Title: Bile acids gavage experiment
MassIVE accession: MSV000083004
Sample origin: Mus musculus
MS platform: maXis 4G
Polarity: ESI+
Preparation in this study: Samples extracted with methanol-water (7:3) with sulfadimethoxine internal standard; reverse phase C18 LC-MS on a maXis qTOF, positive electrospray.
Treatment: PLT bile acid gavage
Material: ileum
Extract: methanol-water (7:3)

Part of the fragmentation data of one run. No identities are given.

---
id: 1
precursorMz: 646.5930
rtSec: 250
mz_values: [554.2451, 462.2690, 555.2512, 480.2763, 644.0236, 537.3132, 263.1291, 197.1305, 337.2552, 556.2403, 557.2343, 340.1530, 229.1533, 645.0093]
intensity_values: [100, 35, 26, 22, 17, 16, 10, 10, 9, 8, 8, 8, 7, 7]

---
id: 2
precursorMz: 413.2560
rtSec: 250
mz_values: [177.0574, 235.1444, 227.1736, 178.0620, 195.0900, 147.0467, 397.2083, 284.1220, 145.0273, 199.1800, 155.0844, 86.1027, 265.1547, 148.0515]
intensity_values: [100, 21, 20, 15, 15, 15, 14, 14, 10, 10, 10, 9, 9, 8]

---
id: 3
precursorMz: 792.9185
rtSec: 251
mz_values: [480.2750, 538.2756, 462.2668, 481.2769, 516.2966, 539.2782, 498.2865, 337.2510, 463.2664, 517.3046, 499.2888, 482.2757, 126.0263, 538.2224]
intensity_values: [100, 63, 35, 29, 18, 17, 14, 7, 7, 7, 6, 6, 5, 5]

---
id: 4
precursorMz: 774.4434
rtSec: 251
mz_values: [480.2764, 481.2779, 462.2647, 516.2971, 498.2861, 463.2661, 482.2779, 546.2847, 517.3007, 229.1543, 774.4411, 337.2522, 499.2942, 518.2979]
intensity_values: [100, 32, 29, 26, 23, 11, 11, 9, 7, 7, 7, 6, 6, 6]

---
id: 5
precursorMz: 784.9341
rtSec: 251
mz_values: [538.2791, 480.2756, 539.2825, 481.2777, 516.2987, 462.2680, 498.2901, 540.2840, 482.2801, 517.3052, 463.2726, 499.2926, 520.2642, 126.0269]
intensity_values: [100, 96, 37, 32, 31, 23, 14, 9, 9, 9, 9, 7, 6, 5]

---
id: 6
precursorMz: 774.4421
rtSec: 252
mz_values: [480.2756, 481.2785, 462.2682, 498.2829, 516.2972, 546.2930, 463.2680, 517.3037, 482.2844, 499.2903, 337.2541, 229.1556, 518.2988, 774.4449]
intensity_values: [100, 34, 32, 21, 18, 8, 7, 7, 7, 6, 5, 5, 4, 4]

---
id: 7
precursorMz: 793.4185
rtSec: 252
mz_values: [480.2768, 538.2791, 462.2676, 481.2803, 516.2979, 498.2822, 482.2810, 539.2861, 463.2700, 483.2809, 517.3007, 499.2822, 540.2779, 355.2617]
intensity_values: [100, 74, 44, 39, 21, 19, 17, 16, 13, 8, 8, 7, 6, 6]

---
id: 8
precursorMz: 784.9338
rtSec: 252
mz_values: [480.2771, 538.2812, 481.2800, 498.2909, 462.2662, 516.3022, 539.2827, 502.2608, 517.3054, 540.2864, 482.2741, 463.2608, 540.2545, 520.2637]
intensity_values: [100, 83, 28, 24, 22, 21, 20, 9, 9, 8, 7, 5, 4, 4]

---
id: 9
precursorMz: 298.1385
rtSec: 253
mz_values: [199.9911, 218.0044, 181.9806, 163.9716, 121.1064, 201.9862, 165.9716, 157.1100, 197.1300, 145.1038, 203.1401, 237.0754, 242.0111, 94.0707]
intensity_values: [100, 32, 22, 13, 10, 10, 10, 8, 7, 7, 6, 5, 5, 5]

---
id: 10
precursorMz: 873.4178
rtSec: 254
mz_values: [572.2192, 501.1795, 643.2565, 480.2762, 388.0945, 573.2178, 756.3409, 538.2762, 644.2593, 473.1923, 462.2593, 481.2722, 574.2279, 502.1852]
intensity_values: [100, 72, 62, 47, 28, 19, 19, 18, 18, 16, 13, 12, 12, 11]

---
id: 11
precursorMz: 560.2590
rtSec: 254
mz_values: [560.2642, 558.2397, 536.2268, 146.0646, 136.0761, 534.1885, 337.2474, 187.1487, 120.0857, 525.2203, 86.1027, 185.1325, 181.0574, 557.2474]
intensity_values: [100, 13, 12, 10, 10, 9, 8, 7, 7, 7, 7, 7, 6, 6]

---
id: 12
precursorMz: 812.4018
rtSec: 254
mz_values: [538.2767, 480.2748, 185.1654, 213.1570, 539.2740, 481.2759, 462.2619, 498.2881, 812.3971, 314.2034, 532.3038, 520.2684, 516.2953, 757.8469]
intensity_values: [100, 74, 37, 37, 27, 20, 19, 18, 14, 13, 13, 13, 12, 11]

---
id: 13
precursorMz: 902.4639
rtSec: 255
mz_values: [357.2107, 358.2125, 480.2775, 470.2977, 902.4667, 359.2215, 538.2864, 481.2802, 226.1156, 539.2894, 648.8657, 462.2661, 371.1909, 726.3801]
intensity_values: [100, 16, 13, 7, 6, 5, 4, 4, 4, 3, 3, 2, 2, 2]

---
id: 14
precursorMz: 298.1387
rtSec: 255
mz_values: [199.9912, 163.9716, 181.9786, 159.1188, 218.0037, 197.1346, 281.1892, 226.1698, 201.9918, 157.1034, 154.0771, 99.0853, 133.1022, 133.0473]
intensity_values: [100, 39, 33, 23, 16, 11, 10, 10, 9, 9, 9, 9, 9, 8]

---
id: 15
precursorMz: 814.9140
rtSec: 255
mz_values: [538.2795, 480.2765, 539.2825, 481.2812, 185.1682, 498.2931, 462.2702, 385.2413, 213.1624, 814.9026, 812.4276, 463.2587, 749.3602, 126.0259]
intensity_values: [100, 73, 31, 29, 24, 23, 22, 19, 16, 14, 11, 11, 10, 10]

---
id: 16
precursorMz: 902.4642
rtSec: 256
mz_values: [357.2094, 480.2779, 358.2118, 538.2757, 481.2755, 470.2676, 498.2892, 463.2677, 359.2089, 648.8489, 226.1214, 348.1520, 462.2519, 688.3422]
intensity_values: [100, 21, 14, 8, 5, 5, 4, 4, 4, 3, 3, 3, 3, 3]

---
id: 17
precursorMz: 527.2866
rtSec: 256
mz_values: [148.0058, 480.2756, 462.2657, 520.2688, 502.2631, 337.2485, 355.2633, 126.0255, 482.2688, 484.2507, 483.7460, 481.2758, 463.2605, 161.1357]
intensity_values: [100, 85, 64, 55, 46, 40, 28, 28, 22, 20, 18, 16, 14, 13]

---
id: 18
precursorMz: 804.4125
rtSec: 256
mz_values: [480.2755, 462.2627, 481.2850, 538.2784, 498.2839, 463.2693, 516.2952, 539.2825, 486.2917, 482.2755, 480.2124, 560.2437, 540.2772, 177.0577]
intensity_values: [100, 38, 33, 26, 23, 13, 11, 11, 9, 7, 7, 7, 7, 6]

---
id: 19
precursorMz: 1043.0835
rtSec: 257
mz_values: [538.2770, 480.2742, 1031.5938, 498.2857, 1032.6029, 481.2894, 516.2954, 514.2838, 462.2648, 499.2826, 517.3002, 539.2946, 536.2637, 1033.6012]
intensity_values: [100, 93, 83, 49, 38, 32, 28, 26, 23, 18, 15, 15, 14, 13]

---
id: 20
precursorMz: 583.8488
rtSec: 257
mz_values: [199.1454, 171.1502, 229.1550, 312.2288, 229.1007, 428.2456, 86.1001, 355.2310, 201.1206, 129.1095, 358.1399, 562.2323, 245.1295, 518.2131]
intensity_values: [100, 39, 37, 21, 20, 16, 14, 13, 13, 12, 11, 11, 11, 11]

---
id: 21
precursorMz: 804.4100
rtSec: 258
mz_values: [480.2747, 538.2789, 481.2807, 462.2619, 498.2866, 539.2819, 499.2974, 463.2738, 516.2950, 482.2841, 540.2567, 572.3170, 229.1556, 207.0684]
intensity_values: [100, 57, 37, 28, 19, 15, 11, 11, 11, 9, 8, 8, 7, 7]

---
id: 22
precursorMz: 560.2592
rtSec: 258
mz_values: [560.2609, 558.2501, 229.1564, 120.0856, 215.1353, 187.1434, 136.0796, 522.2145, 554.2512, 86.1017, 185.1341, 159.1201, 534.1946, 201.1224]
intensity_values: [100, 20, 10, 10, 8, 6, 6, 5, 5, 5, 5, 5, 5, 5]

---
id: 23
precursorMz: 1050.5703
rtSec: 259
mz_values: [538.2811, 480.2772, 539.2836, 1031.5925, 536.2637, 498.2821, 481.2794, 514.2811, 462.2699, 516.2975, 537.2623, 1050.5856, 496.2734, 1032.6226]
intensity_values: [100, 57, 22, 19, 19, 17, 15, 15, 13, 12, 11, 9, 9, 8]

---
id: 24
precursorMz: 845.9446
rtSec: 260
mz_values: [441.1996, 480.2737, 171.1142, 143.1194, 357.1761, 286.1416, 442.1971, 470.2563, 462.2682, 538.2817, 478.2714, 481.2838, 496.2657, 378.1638]
intensity_values: [100, 49, 42, 34, 32, 24, 23, 23, 18, 17, 15, 13, 13, 11]

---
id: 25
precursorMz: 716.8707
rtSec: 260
mz_values: [171.1132, 263.1379, 286.1398, 143.1220, 357.1815, 470.2557, 480.2783, 342.2029, 300.1513, 258.1089, 455.2864, 538.2815, 287.1429, 355.1991]
intensity_values: [100, 71, 50, 45, 45, 42, 33, 32, 31, 28, 26, 23, 23, 23]

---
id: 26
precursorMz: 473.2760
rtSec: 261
mz_values: [215.1216, 231.1715, 216.1252, 102.0438, 243.1165, 212.1067, 180.1035, 86.1033, 172.0815, 199.1823, 201.1040, 227.1792, 187.1470, 217.1213]
intensity_values: [100, 15, 15, 14, 13, 10, 9, 8, 8, 7, 7, 7, 6, 6]

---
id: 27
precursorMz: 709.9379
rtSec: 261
mz_values: [214.1199, 327.2017, 299.2054, 244.1674, 546.8406, 215.1247, 328.2045, 547.3439, 709.9318, 357.2505, 212.1035, 186.1252, 470.3304, 480.2783]
intensity_values: [100, 45, 37, 25, 12, 11, 9, 8, 7, 7, 7, 7, 5, 5]

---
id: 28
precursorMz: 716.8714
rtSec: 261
mz_values: [171.1141, 286.1388, 143.1204, 357.1734, 229.1562, 462.2669, 538.2897, 480.2819, 406.2929, 215.1418, 258.1117, 187.0687, 263.1471, 329.1819]
intensity_values: [100, 58, 57, 47, 42, 36, 34, 34, 33, 29, 26, 24, 24, 23]

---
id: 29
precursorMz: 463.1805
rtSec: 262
mz_values: [463.1814, 126.0240, 120.0902, 159.0975, 138.0712, 215.1390, 448.1611, 130.0531, 175.1174, 129.0748, 135.1229, 199.1437, 330.6515, 461.2459]
intensity_values: [100, 14, 14, 13, 12, 11, 11, 9, 9, 9, 9, 9, 8, 8]

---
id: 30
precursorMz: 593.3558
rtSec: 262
mz_values: [554.2448, 572.2550, 555.2479, 570.2394, 187.1456, 552.2311, 207.0643, 215.1379, 573.2516, 571.2444, 263.1385, 357.2512, 159.0951, 460.2698]
intensity_values: [100, 42, 20, 14, 13, 10, 10, 7, 7, 7, 7, 4, 4, 4]

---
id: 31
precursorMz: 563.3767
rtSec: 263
mz_values: [563.3779, 560.2579, 175.1207, 561.2586, 158.0947, 335.2312, 159.0920, 545.3787, 536.2372, 136.0780, 317.2307, 263.1408, 240.1669, 120.0829]
intensity_values: [100, 10, 10, 6, 4, 4, 2, 2, 2, 2, 2, 1, 1, 1]

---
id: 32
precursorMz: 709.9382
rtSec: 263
mz_values: [214.1181, 327.2049, 244.1665, 299.2086, 546.8384, 215.1252, 212.1088, 462.2640, 186.1262, 263.1420, 480.2726, 357.2428, 229.1517, 538.2701]
intensity_values: [100, 65, 29, 18, 16, 15, 14, 12, 12, 9, 9, 8, 7, 6]

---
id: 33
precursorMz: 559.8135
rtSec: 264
mz_values: [227.1758, 248.1246, 147.0787, 199.1814, 326.2422, 531.2540, 284.1381, 256.1425, 425.3104, 385.1868, 532.2598, 130.0555, 513.2438, 327.2452]
intensity_values: [100, 92, 79, 71, 69, 63, 38, 27, 26, 25, 24, 20, 18, 17]

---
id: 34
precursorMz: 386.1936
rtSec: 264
mz_values: [130.0673, 185.1658, 131.0708, 86.1015, 159.0951, 170.0614, 173.0957, 292.1547, 186.1692, 328.1432, 183.0916, 101.0655, 200.1853, 335.0833]
intensity_values: [100, 20, 16, 16, 15, 14, 12, 11, 11, 10, 10, 10, 9, 9]

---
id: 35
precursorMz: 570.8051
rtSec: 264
mz_values: [227.1753, 199.1822, 326.2417, 86.1023, 248.1242, 552.2134, 171.1508, 213.1618, 200.1872, 228.1759, 185.1657, 256.1394, 554.2490, 553.2502]
intensity_values: [100, 95, 21, 20, 16, 15, 14, 14, 12, 12, 11, 10, 10, 9]

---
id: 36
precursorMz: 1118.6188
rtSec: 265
mz_values: [531.2549, 1118.6250, 532.2598, 694.3190, 588.3738, 695.3188, 533.2571, 793.3874, 489.3026, 425.3103, 589.3757, 973.5572, 972.5524, 385.1842]
intensity_values: [100, 58, 28, 20, 13, 8, 5, 5, 5, 5, 4, 3, 3, 3]

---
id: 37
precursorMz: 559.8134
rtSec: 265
mz_values: [227.1753, 248.1235, 531.2544, 199.1821, 147.0801, 326.2430, 284.1382, 256.1473, 425.3078, 130.0682, 558.2418, 532.2531, 385.1848, 159.0932]
intensity_values: [100, 96, 78, 75, 74, 48, 48, 28, 27, 27, 26, 26, 25, 20]

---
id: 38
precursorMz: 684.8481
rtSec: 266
mz_values: [171.1146, 143.1207, 286.1389, 679.3156, 226.1191, 357.1753, 86.1034, 364.1724, 371.1889, 680.3226, 470.2628, 339.2010, 300.1539, 227.1166]
intensity_values: [100, 86, 85, 78, 52, 48, 36, 36, 35, 33, 28, 27, 26, 24]

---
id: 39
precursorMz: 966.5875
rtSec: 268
mz_values: [966.6006, 244.1663, 839.4955, 513.3012, 357.2480, 726.4108, 385.2430, 840.4984, 727.4227, 538.2850, 539.2868, 514.2983, 245.1694, 201.1247]
intensity_values: [100, 66, 44, 36, 35, 33, 28, 24, 17, 16, 15, 15, 13, 13]

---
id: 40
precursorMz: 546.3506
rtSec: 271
mz_values: [156.0782, 546.3524, 510.3310, 492.3237, 528.3419, 110.0747, 337.2514, 511.3380, 493.3229, 529.3488, 120.0868, 213.1623, 544.2694, 157.0827]
intensity_values: [100, 89, 45, 43, 39, 24, 22, 18, 15, 12, 12, 9, 8, 8]

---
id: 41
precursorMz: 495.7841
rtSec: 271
mz_values: [227.1758, 199.1801, 159.0932, 284.1369, 136.0792, 211.1452, 208.0674, 185.1651, 337.2490, 130.0680, 326.2395, 256.1474, 183.1496, 213.1631]
intensity_values: [100, 79, 56, 45, 45, 32, 31, 31, 29, 29, 29, 27, 26, 26]

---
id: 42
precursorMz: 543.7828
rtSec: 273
mz_values: [185.1315, 284.1377, 201.1295, 537.3845, 116.0714, 318.1782, 510.3252, 136.0757, 251.1775, 229.1580, 518.2201, 120.0848, 197.1310, 528.3486]
intensity_values: [100, 83, 79, 62, 55, 54, 52, 52, 48, 44, 41, 40, 39, 39]

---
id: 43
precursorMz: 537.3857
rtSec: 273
mz_values: [148.0064, 537.3887, 483.3557, 337.2513, 501.3665, 484.3586, 147.1149, 519.3770, 130.0898, 319.2406, 129.1064, 502.2586, 338.2543, 227.1423]
intensity_values: [100, 85, 68, 51, 35, 30, 29, 29, 25, 25, 23, 18, 14, 14]

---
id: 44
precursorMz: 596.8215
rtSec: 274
mz_values: [554.2440, 572.2541, 555.2475, 556.2454, 573.2603, 187.1482, 215.1427, 570.2325, 116.0767, 129.1102, 263.1401, 243.1375, 541.2487, 553.2442]
intensity_values: [100, 57, 56, 16, 14, 9, 8, 7, 6, 6, 6, 6, 5, 5]

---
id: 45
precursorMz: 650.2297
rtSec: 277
mz_values: [554.2432, 572.2557, 555.2509, 573.2519, 367.1155, 335.0897, 556.2472, 201.0548, 574.2477, 552.2141, 554.1849, 368.1158, 355.1234, 120.0836]
intensity_values: [100, 55, 32, 20, 13, 12, 10, 8, 8, 6, 6, 5, 4, 4]

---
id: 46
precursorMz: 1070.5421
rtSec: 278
mz_values: [538.2816, 462.2669, 498.2867, 480.2757, 560.2585, 1051.5104, 539.2809, 1052.5314, 463.2685, 554.2354, 1033.5138, 1053.5411, 1051.5527, 516.3029]
intensity_values: [100, 57, 33, 30, 29, 25, 24, 21, 19, 19, 19, 16, 15, 14]

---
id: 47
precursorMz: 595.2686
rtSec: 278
mz_values: [572.2546, 554.2431, 593.3273, 573.2559, 555.2483, 574.2544, 552.2253, 536.2278, 556.2514, 518.2229, 570.2519, 345.1833, 420.1719, 119.0507]
intensity_values: [100, 62, 31, 28, 22, 18, 9, 7, 7, 6, 5, 5, 5, 4]

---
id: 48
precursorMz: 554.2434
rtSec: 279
mz_values: [554.2438, 536.2303, 148.0059, 537.2352, 520.2686, 518.2335, 395.2561, 484.2483, 413.2671, 538.2308, 500.2159, 552.2338, 538.2744, 502.2484]
intensity_values: [100, 13, 6, 5, 3, 3, 2, 2, 2, 2, 2, 2, 2, 2]

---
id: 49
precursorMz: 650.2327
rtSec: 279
mz_values: [554.2454, 572.2554, 555.2453, 556.2467, 573.2552, 201.0554, 574.2540, 367.1157, 335.0908, 167.0713, 136.0773, 552.2054, 303.0765, 554.1779]
intensity_values: [100, 31, 29, 14, 10, 7, 6, 4, 4, 3, 3, 3, 3, 3]

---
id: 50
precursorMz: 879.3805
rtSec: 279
mz_values: [177.0573, 615.2304, 462.2573, 439.1909, 554.2419, 616.2383, 229.1555, 337.2487, 481.2761, 178.0569, 199.1767, 498.2918, 227.1779, 411.1868]
intensity_values: [100, 54, 42, 34, 33, 23, 18, 18, 17, 17, 16, 15, 14, 14]

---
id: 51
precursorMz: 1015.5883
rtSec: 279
mz_values: [498.2870, 480.2761, 516.2939, 462.2656, 1015.5900, 499.2845, 517.3090, 464.2851, 560.2574, 500.2808, 463.2720, 538.2661, 554.2373, 326.2333]
intensity_values: [100, 88, 83, 32, 29, 27, 25, 24, 20, 18, 16, 14, 11, 10]

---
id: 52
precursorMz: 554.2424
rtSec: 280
mz_values: [554.2454, 536.2339, 518.2239, 484.2458, 148.0065, 537.2411, 502.2630, 520.2701, 552.2247, 413.2650, 538.2658, 395.2549, 538.2443, 500.2124]
intensity_values: [100, 11, 5, 4, 3, 3, 3, 2, 2, 2, 1, 1, 1, 1]

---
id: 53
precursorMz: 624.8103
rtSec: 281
mz_values: [622.0281, 247.1100, 623.0301, 248.1143, 622.2287, 623.2338]
intensity_values: [100, 18, 16, 3, 2, 2]

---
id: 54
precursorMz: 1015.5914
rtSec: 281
mz_values: [462.2672, 498.2832, 480.2738, 516.2947, 499.2878, 464.2763, 538.2751, 481.2868, 554.2371, 463.2702, 337.2536, 471.2243, 482.2799, 539.2848]
intensity_values: [100, 89, 70, 58, 35, 34, 24, 22, 21, 20, 16, 16, 14, 14]

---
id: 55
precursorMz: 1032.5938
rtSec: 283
mz_values: [462.2641, 480.2784, 498.2846, 481.2751, 516.2959, 463.2703, 538.2853, 499.2938, 517.2984, 554.2435, 464.2757, 482.2775, 126.0221, 496.2768]
intensity_values: [100, 81, 68, 46, 39, 23, 23, 18, 17, 17, 17, 16, 12, 10]

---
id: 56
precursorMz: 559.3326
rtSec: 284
mz_values: [559.3333, 169.0617, 554.2473, 166.0562, 337.2537, 129.1054, 557.2598, 542.3091, 413.2728, 556.2277, 120.0828, 295.2332, 524.2372, 556.2586]
intensity_values: [100, 19, 16, 15, 12, 10, 9, 9, 8, 8, 8, 6, 6, 6]

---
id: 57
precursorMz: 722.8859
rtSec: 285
mz_values: [300.1553, 187.0729, 272.1614, 573.3113, 254.1517, 722.8882, 574.3128, 450.2377, 379.1971, 86.0991, 244.1296, 301.1564, 282.1423, 263.1527]
intensity_values: [100, 73, 26, 25, 24, 21, 14, 13, 12, 12, 11, 11, 10, 9]

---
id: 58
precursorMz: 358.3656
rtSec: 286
mz_values: [358.3651, 202.2196, 184.2062, 200.2038, 199.1493, 146.1078, 145.1020, 175.9732, 228.0474, 131.0892, 78.0483, 185.2179, 227.0928, 279.0847]
intensity_values: [100, 18, 13, 7, 6, 6, 5, 5, 5, 4, 4, 4, 4, 4]

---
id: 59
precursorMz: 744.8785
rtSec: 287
mz_values: [147.0781, 488.2514, 260.1600, 489.2565, 213.1619, 185.1670, 261.1643, 130.0527, 229.0976, 328.1937, 342.1859, 148.0843, 490.2527, 201.1258]
intensity_values: [100, 98, 69, 28, 20, 19, 14, 11, 11, 11, 10, 8, 6, 6]

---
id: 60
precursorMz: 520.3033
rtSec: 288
mz_values: [520.3034, 456.3055, 518.3052, 148.0055, 457.3079, 413.2660, 486.2649, 438.2802, 414.2671, 500.2969, 357.2304, 464.2688, 338.2570, 337.2473]
intensity_values: [100, 37, 29, 23, 10, 8, 6, 6, 5, 5, 5, 4, 4, 3]

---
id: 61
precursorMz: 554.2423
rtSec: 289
mz_values: [554.2476, 536.2337, 136.0790, 518.2181, 538.2785, 159.0991, 537.2350, 201.1236, 148.0093, 409.1585, 229.1566, 142.0632, 502.2140, 101.0760]
intensity_values: [100, 12, 7, 6, 6, 5, 4, 4, 3, 3, 3, 3, 3, 3]

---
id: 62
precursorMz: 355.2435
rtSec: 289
mz_values: [355.2448, 298.1002, 105.0740, 145.1002, 131.0874, 189.1360, 299.1161, 120.0876, 147.1177, 179.0023, 180.0900, 134.0681, 353.1932, 170.0920]
intensity_values: [100, 13, 11, 11, 11, 7, 7, 7, 7, 7, 6, 6, 6, 6]

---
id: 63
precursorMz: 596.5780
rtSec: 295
mz_values: [235.1075, 263.1028, 554.2429, 169.0990, 364.1494, 236.1093, 129.1048, 240.1353, 539.3281, 572.2553, 284.1687, 120.0853, 594.2753, 355.2115]
intensity_values: [100, 46, 44, 24, 21, 18, 16, 15, 15, 14, 12, 12, 10, 9]

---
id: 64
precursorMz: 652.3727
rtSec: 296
mz_values: [263.1385, 554.2531, 572.2600, 264.1403, 570.2224, 556.2537, 177.0545, 552.2103, 192.0800, 560.2641, 573.2615, 571.2207, 227.1768, 556.7634]
intensity_values: [100, 48, 21, 15, 15, 11, 10, 10, 9, 9, 8, 7, 7, 7]

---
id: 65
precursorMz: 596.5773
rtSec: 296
mz_values: [235.1084, 263.1020, 554.2450, 284.1733, 236.1123, 572.2596, 364.1466, 129.1047, 120.0835, 555.2469, 355.2088, 169.1023, 594.3369, 368.1935]
intensity_values: [100, 49, 30, 19, 17, 15, 14, 14, 13, 12, 12, 10, 9, 9]

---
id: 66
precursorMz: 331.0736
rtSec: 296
mz_values: [228.0491, 182.0598, 229.0519, 230.0469, 194.0619, 167.0716, 166.0679, 195.0665, 200.0562, 159.0256, 197.0829, 105.0721, 160.0318, 199.0441]
intensity_values: [100, 18, 17, 6, 6, 5, 5, 5, 4, 4, 3, 2, 2, 2]

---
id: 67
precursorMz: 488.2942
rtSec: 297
mz_values: [488.2964, 470.2829, 413.2667, 471.2900, 215.1216, 486.2511, 227.1407, 197.1325, 414.2739, 452.2732, 337.2498, 395.2516, 431.2843, 230.1198]
intensity_values: [100, 10, 10, 3, 3, 2, 2, 2, 2, 2, 2, 2, 1, 1]

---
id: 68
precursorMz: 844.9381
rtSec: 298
mz_values: [432.2776, 431.2747, 373.2731, 433.2819, 355.2615, 356.2642, 391.2809, 374.2725, 219.1358, 688.3724, 450.2870, 392.2897, 347.1956, 159.1218]
intensity_values: [100, 83, 50, 48, 33, 15, 13, 12, 11, 8, 8, 8, 7, 5]

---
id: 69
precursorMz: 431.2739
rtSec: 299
mz_values: [431.2750, 429.2678, 110.0744, 199.1500, 173.1273, 159.1188, 253.1961, 185.1637, 355.2510, 227.1749, 211.1518, 210.0877, 262.2262, 169.1029]
intensity_values: [100, 12, 11, 10, 10, 10, 9, 8, 8, 7, 7, 6, 6, 6]

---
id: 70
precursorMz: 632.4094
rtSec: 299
mz_values: [355.2637, 431.2750, 373.2745, 356.2636, 432.2792, 374.2757, 337.2475, 465.2519, 159.1201, 225.1066, 343.2726, 381.2357, 157.1082, 462.2705]
intensity_values: [100, 72, 41, 21, 20, 16, 10, 8, 8, 7, 6, 6, 6, 6]

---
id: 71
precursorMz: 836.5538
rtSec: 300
mz_values: [431.2743, 432.2776, 373.2719, 429.2595, 355.2621, 449.2856, 391.2827, 430.2664, 374.2758, 427.2425, 356.2632, 426.3170, 632.4048]
intensity_values: [100, 19, 17, 16, 10, 5, 5, 4, 4, 3, 3, 3, 2]

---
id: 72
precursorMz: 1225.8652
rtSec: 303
mz_values: [373.2723, 391.2820, 817.5813, 374.2758, 818.5844, 355.2616, 392.2863, 819.5878, 356.2648, 375.2777]
intensity_values: [100, 33, 32, 25, 17, 17, 8, 5, 4, 3]

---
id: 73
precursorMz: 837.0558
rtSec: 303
mz_values: [431.2749, 432.2780, 373.2715, 632.4127, 632.9127, 429.2600, 355.2616, 374.2758, 391.2817, 426.3187, 633.4169, 837.0612, 447.2674, 430.2601]
intensity_values: [100, 19, 19, 12, 10, 9, 8, 5, 5, 5, 4, 4, 3, 3]

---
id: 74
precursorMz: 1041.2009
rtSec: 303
mz_values: [836.5557, 837.0625, 837.5621, 431.2765, 373.2733, 839.5626, 836.0514, 632.9106, 835.5485, 632.4109, 838.0582, 355.2604, 631.4038, 838.5558]
intensity_values: [100, 79, 49, 36, 35, 28, 27, 27, 26, 26, 18, 13, 13, 13]

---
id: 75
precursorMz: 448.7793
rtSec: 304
mz_values: [355.2616, 447.2380, 445.2268, 373.2726, 356.2681, 353.2457, 337.2514, 335.2376, 429.2281, 159.1181, 371.2549, 446.2309, 354.2475, 271.1717]
intensity_values: [100, 61, 34, 34, 33, 31, 27, 21, 18, 18, 15, 15, 12, 12]

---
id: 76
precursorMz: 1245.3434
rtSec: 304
mz_values: [837.5469, 835.5349, 836.5392, 838.5504, 839.5594, 836.0529, 840.5629, 837.0601, 431.2746, 835.0429, 429.2591, 834.5395, 815.5607, 424.3042]
intensity_values: [100, 83, 54, 46, 30, 11, 9, 9, 7, 6, 5, 5, 3, 3]

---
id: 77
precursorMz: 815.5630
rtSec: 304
mz_values: [353.2463, 373.2719, 355.2613, 389.2669, 371.2569, 354.2497, 335.2360, 374.2760, 356.2653, 390.2703, 271.1686, 372.2607, 391.2808, 245.1538]
intensity_values: [100, 76, 71, 55, 48, 27, 24, 18, 16, 14, 14, 13, 9, 7]

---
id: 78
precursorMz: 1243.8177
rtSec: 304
mz_values: [835.5323, 836.5355, 837.5403, 429.2594, 447.2698, 430.2627, 838.5455, 424.3043, 425.3071, 833.5331, 834.5374, 431.2721, 831.5803, 630.3952]
intensity_values: [100, 54, 22, 21, 6, 6, 6, 6, 4, 3, 3, 2, 2, 2]

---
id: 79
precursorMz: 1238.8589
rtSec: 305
mz_values: [835.5326, 424.3041, 836.5357, 830.5772, 813.5505, 429.2596, 425.3072, 831.5797, 814.5536, 389.2668, 837.5401, 815.5597, 447.2704, 832.5798]
intensity_values: [100, 73, 33, 32, 30, 21, 20, 17, 16, 9, 6, 6, 6, 5]

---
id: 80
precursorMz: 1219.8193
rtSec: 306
mz_values: [813.5502, 389.2674, 407.2774, 814.5562, 353.2486, 815.5581, 373.2710, 390.2721, 371.2570, 408.2820, 355.2602, 795.5406, 354.2487, 374.2755]
intensity_values: [100, 94, 60, 43, 37, 27, 25, 23, 19, 17, 10, 9, 8, 6]

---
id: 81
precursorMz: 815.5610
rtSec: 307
mz_values: [353.2445, 373.2718, 389.2665, 371.2555, 355.2620, 354.2506, 390.2682, 374.2768, 335.2349, 372.2600, 407.2756, 356.2618, 271.1674, 245.1507]
intensity_values: [100, 69, 64, 55, 50, 26, 24, 20, 20, 14, 13, 12, 10, 8]

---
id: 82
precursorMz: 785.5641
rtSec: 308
mz_values: [379.2933, 361.2833, 380.2987, 362.2812, 381.3009, 215.1382, 344.2600, 273.1844]
intensity_values: [100, 38, 25, 11, 4, 3, 2, 2]

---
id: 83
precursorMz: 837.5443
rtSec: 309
mz_values: [431.2741, 432.2773, 632.4105, 632.9126, 429.2594, 633.4149, 373.2705, 355.2614, 391.2812, 433.2806]
intensity_values: [100, 21, 10, 9, 7, 4, 3, 2, 2, 2]

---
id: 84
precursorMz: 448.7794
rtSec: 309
mz_values: [447.2395, 355.2618, 429.2288, 337.2517, 373.2705, 159.1191, 356.2665, 161.1384, 430.2294, 105.0742, 195.1390, 391.2819, 437.7810, 437.2685]
intensity_values: [100, 56, 27, 13, 12, 11, 11, 9, 8, 8, 7, 6, 6, 6]

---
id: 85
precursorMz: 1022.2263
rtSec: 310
mz_values: [391.2822, 817.5814, 373.2717, 818.5836, 392.2850, 374.2752, 819.5845, 355.2617, 393.2892, 820.5933, 356.2639, 799.5655]
intensity_values: [100, 69, 53, 39, 29, 13, 11, 9, 4, 3, 2, 2]

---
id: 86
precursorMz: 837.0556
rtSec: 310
mz_values: [431.2745, 432.2778, 632.4109, 632.9127, 633.4150, 429.2602, 426.3189, 391.2822, 373.2715]
intensity_values: [100, 18, 16, 13, 6, 4, 4, 4, 3]

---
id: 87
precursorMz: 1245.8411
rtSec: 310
mz_values: [431.2748, 837.5506, 632.4108, 839.5628, 632.9144, 429.2601, 837.0580, 432.2798, 836.5573, 838.5543, 840.5634, 633.4174, 426.3194, 391.2815]
intensity_values: [100, 44, 39, 32, 28, 27, 26, 25, 24, 20, 14, 13, 13, 11]

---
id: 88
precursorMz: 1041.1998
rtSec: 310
mz_values: [632.4107, 836.5549, 632.9132, 837.0598, 837.5633, 633.4155, 391.2814, 633.9152, 838.0590, 631.9050, 836.0416, 373.2753, 431.2765, 838.5676]
intensity_values: [100, 71, 69, 57, 39, 31, 20, 13, 13, 12, 10, 10, 9, 8]

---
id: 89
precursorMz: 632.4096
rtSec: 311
mz_values: [355.2613, 632.4113, 373.2701, 391.2827, 431.2745, 356.2633, 463.2337, 371.2538, 337.2470, 374.2758, 353.2425, 392.2864, 357.2670, 429.2621]
intensity_values: [100, 90, 86, 45, 29, 21, 15, 13, 13, 13, 12, 10, 10, 9]

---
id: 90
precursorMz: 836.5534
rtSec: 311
mz_values: [431.2742, 429.2583, 432.2779, 430.2630, 632.4104, 632.9113, 426.3185, 373.2722, 391.2833, 633.4125]
intensity_values: [100, 26, 16, 7, 7, 5, 4, 4, 4, 2]

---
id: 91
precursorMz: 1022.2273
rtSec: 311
mz_values: [391.2799, 817.5809, 373.2736, 818.5934, 392.2842, 374.2744, 355.2574, 371.2546, 375.2811, 203.1032, 393.2929, 263.1470, 389.2584, 618.3273]
intensity_values: [100, 58, 50, 23, 20, 17, 10, 8, 5, 5, 5, 4, 4, 4]
